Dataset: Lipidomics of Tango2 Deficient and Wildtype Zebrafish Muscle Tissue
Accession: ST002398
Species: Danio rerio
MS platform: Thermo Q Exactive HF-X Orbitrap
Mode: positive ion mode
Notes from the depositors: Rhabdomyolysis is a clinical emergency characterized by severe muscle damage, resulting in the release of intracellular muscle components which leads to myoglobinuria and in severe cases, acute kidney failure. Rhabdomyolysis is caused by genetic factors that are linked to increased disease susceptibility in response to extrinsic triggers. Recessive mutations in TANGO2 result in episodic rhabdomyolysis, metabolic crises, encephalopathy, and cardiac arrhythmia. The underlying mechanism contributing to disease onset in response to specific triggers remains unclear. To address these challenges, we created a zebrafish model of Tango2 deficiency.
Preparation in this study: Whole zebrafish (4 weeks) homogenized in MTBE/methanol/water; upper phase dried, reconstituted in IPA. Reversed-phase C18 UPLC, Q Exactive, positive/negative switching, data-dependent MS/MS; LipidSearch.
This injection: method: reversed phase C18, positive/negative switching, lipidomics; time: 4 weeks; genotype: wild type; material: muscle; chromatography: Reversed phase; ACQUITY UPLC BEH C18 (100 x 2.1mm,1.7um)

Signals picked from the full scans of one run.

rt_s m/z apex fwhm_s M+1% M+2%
906 1014.851 5.4e6 8 - -
906 1670.513 5.1e6 5 - -
906 969.787 4.7e6 7 - -
906 980.280 4.7e6 12 95 -
906 327.290 4.4e6 12 - -
908 617.551 6.3e7 11 51 -
908 561.488 5.0e7 12 38 -
908 595.472 2.2e7 9 44 -
908 369.352 1.8e7 9 34 -
908 533.493 9.9e6 5 - -
908 637.519 8.6e6 9 - -
908 806.761 8.1e6 7 - -
908 878.730 7.4e6 8 - -
908 638.523 5.8e6 7 - -
908 685.622 5.5e6 8 - -
908 987.836 4.4e6 8 - -
908 1427.392 4.0e6 9 - -
908 431.134 4.0e6 13 - -
909 619.566 5.6e7 9 42 10
909 919.773 2.7e7 8 78 -
909 561.524 2.4e7 8 52 -
909 858.796 1.8e7 8 - -
909 932.776 1.5e7 19 - -
909 1052.865 1.4e7 8 64 -
909 1722.562 8.3e6 7 75 -
909 935.749 6.5e6 7 - -
909 707.598 5.6e6 7 - -
909 384.326 5.2e6 9 - -
909 507.478 5.2e6 5 - -
909 337.274 4.2e6 8 - -
909 806.571 4.2e6 9 - -
909 1205.335 3.5e6 7 - -
910 990.849 3.5e7 12 73 -
910 645.581 2.1e7 11 - -
910 832.777 1.9e7 7 43 -
910 641.550 1.9e7 7 48 -
910 535.509 1.8e7 5 42 -
910 559.509 1.8e7 7 51 -
910 643.566 1.7e7 11 48 -
910 1163.090 1.2e7 11 116 -
